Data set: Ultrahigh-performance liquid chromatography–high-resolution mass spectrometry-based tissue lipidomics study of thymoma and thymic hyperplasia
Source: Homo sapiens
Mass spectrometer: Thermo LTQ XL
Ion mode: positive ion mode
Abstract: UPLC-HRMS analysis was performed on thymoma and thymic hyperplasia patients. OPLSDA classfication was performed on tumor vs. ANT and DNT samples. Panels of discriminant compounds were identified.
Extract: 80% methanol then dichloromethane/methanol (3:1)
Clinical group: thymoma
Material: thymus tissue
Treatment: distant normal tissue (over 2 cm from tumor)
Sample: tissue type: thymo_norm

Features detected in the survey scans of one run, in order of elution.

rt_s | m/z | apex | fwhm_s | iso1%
993 | 811.676 | 4.1e3 | 7 | 69
994 | 884.768 | 7.5e4 | 7 | 54
994 | 324.216 | 7.0e4 | 90 | -
994 | 976.830 | 4.8e4 | 6 | 59
994 | 912.798 | 4.3e4 | 6 | 58
994 | 133.105 | 4.6e3 | 20 | -
994 | 352.247 | 4.3e3 | 52 | -
995 | 116.143 | 5.5e4 | 8 | -
995 | 104.106 | 2.2e4 | 107 | -
995 | 105.648 | 1.9e4 | 4 | -
995 | 780.728 | 5.0e3 | 8 | -
996 | 102.533 | 4.1e4 | 5 | -
996 | 102.645 | 2.5e4 | 5 | -
996 | 927.736 | 9.7e3 | 5 | 44
996 | 943.710 | 3.7e3 | 7 | -
998 | 1142.364 | 1.7e4 | 7 | 98
998 | 799.677 | 1.1e4 | 7 | 53
998 | 808.720 | 8.5e3 | 11 | -
998 | 102.129 | 5.0e3 | 10 | -
999 | 848.808 | 1.0e4 | 6 | -
999 | 1170.394 | 6.3e3 | 5 | 83
999 | 502.314 | 5.1e3 | 67 | -
999 | 151.096 | 5.0e3 | 13 | -
1000 | 851.708 | 3.3e4 | 8 | 42
1000 | 825.692 | 1.9e4 | 9 | 50
1000 | 867.683 | 8.7e3 | 9 | -
1000 | 868.685 | 8.0e3 | 3 | -
1000 | 841.666 | 7.7e3 | 7 | -
1000 | 798.743 | 6.3e3 | 10 | -
1001 | 218.697 | 7.9e3 | 7 | -
1001 | 205.187 | 6.6e3 | 8 | -
1001 | 211.942 | 6.3e3 | 5 | -
1001 | 875.826 | 5.5e3 | 7 | -
1001 | 872.847 | 3.9e4 | 6 | 55
1001 | 872.687 | 3.4e4 | 5 | 67
1001 | 872.876 | 2.6e4 | 6 | -
1001 | 794.759 | 1.5e4 | 7 | -
1001 | 821.705 | 1.3e4 | 7 | -
1001 | 965.590 | 1.1e4 | 7 | -
1001 | 211.691 | 9.8e3 | 7 | -
1001 | 196.885 | 8.4e3 | 8 | -
1001 | 856.755 | 4.6e3 | 8 | -
1002 | 196.804 | 3.1e4 | 6 | -
1002 | 846.796 | 2.8e4 | 7 | 60
1002 | 893.696 | 2.4e4 | 8 | 80
1002 | 198.688 | 1.9e4 | 8 | -
1002 | 820.776 | 1.7e4 | 7 | 67
1002 | 224.699 | 1.7e4 | 7 | -
1002 | 846.693 | 1.6e4 | 5 | -
1002 | 820.695 | 1.5e4 | 7 | -
1002 | 919.712 | 1.5e4 | 11 | -
1002 | 846.809 | 1.5e4 | 8 | -
1002 | 872.992 | 1.5e4 | 5 | -
1002 | 218.446 | 1.4e4 | 7 | -
1002 | 429.155 | 1.2e4 | 5 | -
1002 | 873.544 | 1.2e4 | 4 | 119
1002 | 795.747 | 1.2e4 | 8 | -
1002 | 617.979 | 9.5e3 | 7 | -
1002 | 315.298 | 8.0e3 | 6 | -
1002 | 872.515 | 7.1e3 | 4 | -
1002 | 221.411 | 7.1e3 | 5 | -
1002 | 900.697 | 6.8e3 | 8 | -
1002 | 1142.282 | 5.7e3 | 8 | -
1002 | 218.320 | 5.6e3 | 4 | -
1002 | 942.809 | 5.4e3 | 7 | -
1003 | 103.093 | 6.9e4 | 9 | -
1003 | 903.737 | 3.9e4 | 8 | 49
1003 | 218.195 | 2.7e4 | 7 | -
1003 | 875.808 | 2.4e4 | 7 | -
1003 | 198.691 | 1.7e4 | 7 | -
1003 | 855.739 | 1.5e4 | 5 | -
1003 | 955.847 | 1.4e4 | 8 | 64
1003 | 875.758 | 1.1e4 | 8 | -
1003 | 224.950 | 1.1e4 | 6 | -
1003 | 225.202 | 9.8e3 | 7 | -
1003 | 196.724 | 6.8e3 | 5 | -
1003 | 190.736 | 6.6e3 | 6 | -
1003 | 198.697 | 6.5e3 | 8 | -
1004 | 873.748 | 8.0e4 | 6 | -
1004 | 877.722 | 5.9e4 | 10 | 59
1004 | 901.771 | 1.8e4 | 7 | -
1004 | 898.902 | 1.4e4 | 6 | -
1004 | 898.675 | 1.4e4 | 7 | -
1004 | 198.684 | 1.0e4 | 6 | -
1004 | 910.781 | 1.0e4 | 9 | -
1004 | 914.793 | 8.9e3 | 5 | -
1004 | 225.453 | 5.3e3 | 7 | -
1005 | 100.313 | 2.7e4 | 7 | -
1005 | 273.493 | 1.7e4 | 9 | -
1005 | 920.716 | 1.3e4 | 9 | 51
1005 | 926.861 | 1.1e4 | 7 | -
1005 | 881.754 | 1.0e4 | 5 | 79
1005 | 957.865 | 8.5e3 | 10 | -
1005 | 168.123 | 5.2e3 | 22 | -
1006 | 196.807 | 2.2e4 | 6 | -
1006 | 794.746 | 1.3e4 | 12 | -
1006 | 926.777 | 8.2e3 | 7 | -
1006 | 196.726 | 5.6e3 | 5 | -
1007 | 175.163 | 6.3e3 | 30 | -
1007 | 267.982 | 6.2e3 | 10 | -
1007 | 178.037 | 5.3e3 | 4 | -
1007 | 734.736 | 4.9e3 | 7 | -
1008 | 977.832 | 1.1e4 | 10 | -
1008 | 911.786 | 6.8e3 | 11 | -
1009 | 218.138 | 7.5e3 | 17 | -
1009 | 840.711 | 4.4e3 | 8 | -
1009 | 174.127 | 4.3e3 | 7 | -
1009 | 307.054 | 3.7e3 | 7 | -
1009 | 186.148 | 3.7e3 | 8 | -
1010 | 115.122 | 1.7e4 | 11 | -
1010 | 141.113 | 8.0e3 | 13 | -
1010 | 821.763 | 5.1e3 | 6 | -
1010 | 813.694 | 4.5e3 | 10 | -
1010 | 105.648 | 4.3e3 | 5 | -
1010 | 126.054 | 4.0e3 | 9 | -
1011 | 978.845 | 5.0e4 | 6 | 60
1011 | 436.341 | 4.6e4 | 12 | -
1011 | 891.739 | 5.0e3 | 4 | -
1011 | 158.964 | 4.5e3 | 10 | -
1011 | 338.341 | 4.4e3 | 11 | -
1011 | 312.016 | 4.1e3 | 6 | -
1011 | 101.647 | 4.0e3 | 4 | -
1011 | 881.696 | 3.9e3 | 6 | -
1012 | 102.757 | 4.3e4 | 9 | -
1012 | 102.869 | 2.4e4 | 7 | -
1012 | 912.798 | 1.9e4 | 9 | 81
1012 | 105.872 | 1.8e4 | 6 | -
1012 | 865.722 | 8.1e3 | 7 | -
1012 | 839.708 | 7.9e3 | 8 | -
1012 | 105.983 | 5.6e3 | 4 | -
1012 | 945.727 | 4.5e3 | 6 | -
1012 | 144.065 | 3.8e3 | 10 | -
1013 | 324.216 | 7.1e4 | 11 | 12
1013 | 940.829 | 1.3e4 | 9 | 62
1013 | 929.751 | 6.7e3 | 6 | 93
1013 | 114.065 | 5.1e3 | 10 | -
1013 | 502.314 | 4.4e3 | 12 | -
1013 | 318.943 | 4.0e3 | 12 | -
1013 | 182.165 | 4.0e3 | 8 | -
1014 | 110.059 | 6.2e3 | 12 | -
1015 | 826.776 | 7.7e3 | 7 | -
1015 | 102.125 | 4.0e3 | 4 | -
1018 | 848.845 | 1.4e4 | 10 | 64
1018 | 196.801 | 3.4e4 | 7 | -
1018 | 928.877 | 1.4e4 | 10 | -
1018 | 901.883 | 1.3e4 | 9 | 85
1018 | 875.945 | 1.2e4 | 5 | -
1018 | 225.706 | 1.1e4 | 8 | -
1018 | 487.038 | 5.7e3 | 11 | -
1019 | 875.727 | 5.0e4 | 4 | 37
1019 | 931.838 | 4.0e4 | 10 | 22
1019 | 273.493 | 2.6e4 | 6 | -
1019 | 875.867 | 2.3e4 | 9 | 52
1019 | 198.684 | 2.2e4 | 6 | -
1019 | 906.756 | 2.1e4 | 10 | -
1019 | 225.203 | 1.9e4 | 7 | -
1019 | 875.069 | 1.5e4 | 4 | -
1019 | 212.195 | 1.5e4 | 8 | -
1019 | 874.520 | 1.5e4 | 5 | 90
1019 | 928.785 | 1.3e4 | 9 | 49
1019 | 902.724 | 1.2e4 | 10 | -
1019 | 218.824 | 1.2e4 | 5 | -
1019 | 225.454 | 1.2e4 | 8 | -
1019 | 928.800 | 1.2e4 | 7 | 53
1019 | 827.709 | 1.0e4 | 7 | 60
1019 | 221.915 | 8.6e3 | 6 | -
1019 | 113.070 | 6.4e3 | 5 | -
1020 | 875.834 | 8.2e4 | 4 | 38
1020 | 196.804 | 4.8e4 | 6 | -
1020 | 218.699 | 3.9e4 | 7 | 24
1020 | 853.724 | 3.6e4 | 11 | 42
1020 | 956.861 | 2.2e4 | 9 | 60
1020 | 218.950 | 2.1e4 | 6 | -
1020 | 198.687 | 2.0e4 | 8 | -
1020 | 794.738 | 1.8e4 | 6 | -
1020 | 429.149 | 1.7e4 | 9 | -
1020 | 874.538 | 1.6e4 | 4 | 58
1020 | 617.973 | 1.4e4 | 8 | -
1020 | 875.639 | 1.3e4 | 7 | 128
1020 | 198.681 | 1.2e4 | 8 | -
1020 | 874.492 | 1.0e4 | 6 | 168
1020 | 874.479 | 1.0e4 | 4 | -
1020 | 874.508 | 9.3e3 | 5 | 165
1020 | 315.294 | 9.1e3 | 8 | -
1020 | 196.883 | 8.9e3 | 8 | -
1020 | 1142.258 | 8.8e3 | 8 | -
1020 | 212.446 | 8.3e3 | 8 | -
1020 | 883.773 | 8.1e3 | 5 | -
1020 | 941.823 | 7.6e3 | 7 | -
1020 | 1111.631 | 6.9e3 | 4 | -
1020 | 198.673 | 6.8e3 | 8 | -
1020 | 215.410 | 5.7e3 | 6 | -
1020 | 755.149 | 5.6e3 | 8 | -
1020 | 154.495 | 5.0e3 | 7 | -
1021 | 103.316 | 5.6e4 | 10 | -
1021 | 874.714 | 5.3e4 | 8 | 58
1021 | 874.875 | 5.2e4 | 7 | 39
1021 | 874.693 | 3.7e4 | 4 | 70
1021 | 283.741 | 3.3e4 | 8 | -
1021 | 895.712 | 3.2e4 | 9 | 61
1021 | 874.921 | 2.5e4 | 7 | 78
1021 | 874.572 | 1.7e4 | 5 | 163
1021 | 848.854 | 1.5e4 | 8 | -
1021 | 900.703 | 1.5e4 | 8 | -
1021 | 965.581 | 1.3e4 | 9 | -
1021 | 848.678 | 1.2e4 | 8 | -
1021 | 241.398 | 1.1e4 | 8 | -
1021 | 900.644 | 9.6e3 | 8 | -
1021 | 196.723 | 9.3e3 | 6 | -
1021 | 869.701 | 8.7e3 | 12 | 72
1021 | 577.479 | 8.1e3 | 5 | -
1021 | 190.734 | 7.2e3 | 9 | -
1021 | 212.148 | 6.5e3 | 4 | -
1021 | 577.487 | 6.2e3 | 5 | -
1021 | 194.060 | 4.7e3 | 17 | -
1022 | 879.738 | 7.0e4 | 10 | 64
1022 | 905.752 | 3.6e4 | 10 | -
1022 | 100.537 | 3.4e4 | 8 | -
1022 | 921.727 | 1.6e4 | 11 | 51
1022 | 198.693 | 1.5e4 | 7 | -
1022 | 198.689 | 1.1e4 | 10 | -
1022 | 856.776 | 7.2e3 | 6 | -
1022 | 875.060 | 7.2e3 | 6 | -
1022 | 198.678 | 7.0e3 | 9 | -
1022 | 524.409 | 6.5e3 | 10 | -
1022 | 907.760 | 6.0e3 | 9 | -
1023 | 256.175 | 5.6e3 | 6 | -
1023 | 359.370 | 4.9e3 | 8 | -
1024 | 928.867 | 9.4e3 | 9 | -
1024 | 768.705 | 6.3e3 | 7 | -
1024 | 388.341 | 4.6e3 | 10 | -
1025 | 196.807 | 2.1e4 | 8 | -
1025 | 978.844 | 9.6e3 | 7 | -
1025 | 228.149 | 4.2e3 | 10 | -
1026 | 952.830 | 8.3e4 | 8 | 61
1026 | 102.981 | 2.0e4 | 6 | -
1026 | 121.124 | 7.1e3 | 8 | -
1026 | 819.727 | 4.4e3 | 11 | -
1026 | 766.691 | 3.8e3 | 9 | -
1027 | 980.860 | 2.6e4 | 8 | 59
1027 | 813.681 | 4.8e3 | 6 | -
1027 | 103.093 | 4.8e3 | 5 | -
1027 | 871.758 | 4.8e3 | 11 | -
1028 | 914.814 | 4.5e4 | 9 | 63
1028 | 867.739 | 8.2e3 | 7 | 56
1028 | 841.724 | 6.8e3 | 7 | 57
1028 | 134.986 | 4.1e3 | 11 | -
1029 | 942.844 | 1.6e4 | 8 | 83
1029 | 101.872 | 1.3e4 | 5 | -
1029 | 196.802 | 1.1e4 | 3 | -
1029 | 893.752 | 6.5e3 | 5 | 79
1029 | 184.180 | 4.7e3 | 9 | -
1029 | 157.133 | 4.3e3 | 38 | -
1029 | 113.070 | 4.1e3 | 10 | -
1029 | 709.512 | 4.1e3 | 8 | -
1029 | 436.341 | 5.6e4 | 11 | -
1029 | 307.054 | 3.8e3 | 11 | -
1030 | 829.722 | 9.0e3 | 5 | 59
1030 | 880.833 | 6.3e3 | 4 | -
1030 | 780.705 | 4.9e3 | 10 | -
1030 | 280.263 | 3.9e3 | 9 | -
1031 | 103.122 | 5.1e3 | 12 | -
1032 | 526.290 | 6.7e3 | 7 | -
1034 | 877.684 | 1.1e4 | 5 | -
1034 | 902.950 | 7.4e3 | 6 | -
1034 | 196.726 | 5.5e3 | 6 | -
1035 | 956.861 | 5.5e4 | 10 | 55
1035 | 196.806 | 2.7e4 | 6 | -
1035 | 273.493 | 1.9e4 | 11 | -
1035 | 198.683 | 1.3e4 | 7 | -
1035 | 225.707 | 1.3e4 | 7 | -
1035 | 877.024 | 1.1e4 | 5 | -
1035 | 859.775 | 9.7e3 | 7 | -
1035 | 225.957 | 8.3e3 | 7 | -
1035 | 946.838 | 6.5e3 | 4 | -
1035 | 886.792 | 4.6e3 | 7 | -
1036 | 881.754 | 6.1e4 | 9 | 66
1036 | 103.540 | 5.5e4 | 7 | -
1036 | 100.761 | 2.7e4 | 7 | -
1036 | 196.805 | 2.5e4 | 8 | -
1036 | 219.203 | 2.4e4 | 7 | 28
1036 | 923.742 | 1.7e4 | 9 | 57
1036 | 794.737 | 1.5e4 | 7 | -
1036 | 219.454 | 1.2e4 | 7 | -
1036 | 877.957 | 1.1e4 | 6 | -
1036 | 906.812 | 9.5e3 | 6 | -
1036 | 603.489 | 9.2e3 | 5 | 49
1036 | 877.099 | 8.2e3 | 5 | -
1036 | 226.210 | 8.2e3 | 8 | -
1036 | 212.149 | 7.1e3 | 6 | -
1036 | 212.699 | 6.8e3 | 6 | -
1036 | 198.680 | 6.7e3 | 15 | -
1036 | 219.328 | 6.3e3 | 4 | -
1036 | 1142.273 | 5.8e3 | 9 | -
1036 | 577.479 | 5.7e3 | 7 | -
1036 | 196.886 | 4.5e3 | 11 | -
1037 | 877.777 | 4.4e4 | 10 | -
1037 | 876.880 | 3.8e4 | 7 | 63
1037 | 907.768 | 3.6e4 | 11 | 60
1037 | 876.719 | 3.1e4 | 7 | 73
1037 | 897.729 | 2.1e4 | 9 | 69
1037 | 881.824 | 2.0e4 | 6 | -
1037 | 827.778 | 1.6e4 | 14 | -
1037 | 198.686 | 1.5e4 | 7 | -
1037 | 876.670 | 1.3e4 | 8 | -
1037 | 429.141 | 1.1e4 | 9 | -
1037 | 965.563 | 8.7e3 | 8 | -
1037 | 877.913 | 8.1e3 | 8 | -
1037 | 315.288 | 6.3e3 | 8 | -
1037 | 241.393 | 5.7e3 | 10 | -
1037 | 921.827 | 5.5e3 | 8 | -
1037 | 1111.647 | 5.4e3 | 5 | -
1037 | 544.455 | 5.2e3 | 11 | -
1038 | 283.741 | 2.1e4 | 8 | -
1038 | 850.758 | 2.0e4 | 9 | -
1038 | 902.748 | 1.9e4 | 8 | 52
1038 | 902.734 | 1.2e4 | 7 | 85
1038 | 904.760 | 1.1e4 | 6 | -
1038 | 850.726 | 1.1e4 | 5 | -
1038 | 617.962 | 8.3e3 | 10 | -
1038 | 528.307 | 5.8e3 | 5 | -
1039 | 196.809 | 2.0e4 | 5 | -
1039 | 855.740 | 2.0e4 | 9 | 67
1039 | 750.541 | 1.2e4 | 6 | 35
1039 | 858.788 | 1.2e4 | 6 | 74
1039 | 832.773 | 1.1e4 | 4 | 50
1039 | 1128.924 | 7.6e3 | 5 | -
1039 | 603.501 | 6.9e3 | 4 | -
1040 | 502.291 | 8.2e4 | 7 | 23
1040 | 724.525 | 2.4e4 | 6 | 46
1040 | 198.688 | 1.1e4 | 13 | -
1040 | 934.877 | 5.1e3 | 6 | -
1041 | 784.751 | 1.0e4 | 10 | 68
1041 | 871.715 | 6.7e3 | 7 | -
1041 | 829.726 | 5.7e3 | 6 | 51
1041 | 124.039 | 4.8e3 | 7 | -
1042 | 726.541 | 7.8e3 | 4 | 50
1042 | 942.844 | 5.3e3 | 12 | -
1042 | 924.800 | 4.9e3 | 18 | 85
1043 | 982.877 | 6.3e3 | 8 | 81
1044 | 478.291 | 5.4e4 | 6 | 16
1044 | 916.830 | 4.2e4 | 9 | 55
1044 | 808.772 | 4.9e3 | 6 | 73
1045 | 944.860 | 2.3e4 | 8 | 53
1045 | 700.525 | 1.4e4 | 8 | 47
1045 | 895.769 | 4.7e3 | 6 | -
1046 | 860.805 | 4.3e3 | 15 | 77
1047 | 167.154 | 4.5e4 | 3 | -
1047 | 834.789 | 6.7e3 | 10 | 56
1047 | 909.866 | 5.7e3 | 9 | -
1047 | 862.819 | 4.9e3 | 7 | 51
1047 | 936.895 | 3.8e3 | 5 | -
1048 | 857.754 | 1.6e4 | 6 | 68
1048 | 102.125 | 6.4e3 | 5 | -
1048 | 873.728 | 5.8e3 | 6 | 41
1048 | 228.989 | 4.4e3 | 10 | -
1048 | 880.798 | 4.0e3 | 8 | -
1048 | 853.767 | 3.7e3 | 10 | -
1049 | 214.089 | 1.9e4 | 21 | -
1050 | 526.290 | 4.2e3 | 7 | -
1051 | 530.322 | 7.1e3 | 8 | 36
1052 | 103.653 | 7.0e4 | 8 | -
1052 | 103.764 | 4.2e4 | 7 | -
1052 | 909.784 | 2.8e4 | 8 | 58
1052 | 905.798 | 9.7e3 | 7 | 63
1052 | 925.758 | 7.4e3 | 8 | 70
1052 | 103.876 | 6.5e3 | 5 | -
1052 | 933.895 | 6.4e3 | 5 | -
1052 | 879.847 | 5.3e3 | 8 | -
1052 | 899.744 | 3.9e3 | 6 | -
1053 | 100.762 | 5.8e4 | 7 | -
1053 | 100.874 | 2.0e4 | 7 | -
1053 | 909.854 | 1.2e4 | 6 | -
1053 | 883.769 | 1.1e4 | 8 | 63
1053 | 984.890 | 4.3e3 | 13 | 97
1054 | 145.169 | 5.5e4 | 42 | -
1054 | 881.814 | 7.2e3 | 7 | -
1054 | 961.893 | 6.7e3 | 9 | -
1054 | 984.895 | 5.9e3 | 13 | -
1055 | 502.291 | 5.3e4 | 6 | 15
1055 | 752.556 | 1.5e4 | 7 | 45
1057 | 786.766 | 1.2e4 | 7 | 52
1057 | 702.541 | 8.8e3 | 6 | 35
1057 | 429.139 | 3.9e3 | 11 | -
1058 | 480.306 | 1.2e4 | 7 | 21
1058 | 864.836 | 4.3e3 | 9 | -
1059 | 892.830 | 3.6e4 | 10 | 60
1059 | 920.861 | 2.5e4 | 10 | 64
1059 | 478.291 | 2.2e4 | 7 | 19
1059 | 728.557 | 1.1e4 | 7 | 50
1061 | 946.876 | 1.7e4 | 10 | 65
1062 | 116.143 | 6.9e4 | 26 | -
1062 | 100.986 | 3.3e4 | 6 | -
1062 | 101.098 | 1.8e4 | 5 | -
1062 | 836.803 | 4.5e3 | 10 | 72
1063 | 885.785 | 1.1e4 | 6 | 66
1064 | 806.792 | 5.5e3 | 5 | 41
1067 | 960.893 | 4.9e4 | 7 | 63
1069 | 100.762 | 2.2e4 | 6 | 26
1069 | 103.877 | 1.7e4 | 6 | -
1069 | 100.874 | 1.1e4 | 4 | -
1069 | 986.907 | 9.8e3 | 8 | 61
1069 | 103.988 | 9.4e3 | 4 | -
1070 | 911.800 | 7.3e3 | 7 | 47
1070 | 937.885 | 6.0e3 | 6 | -
1074 | 102.130 | 4.4e3 | 5 | -
1076 | 116.143 | 6.8e4 | 14 | -
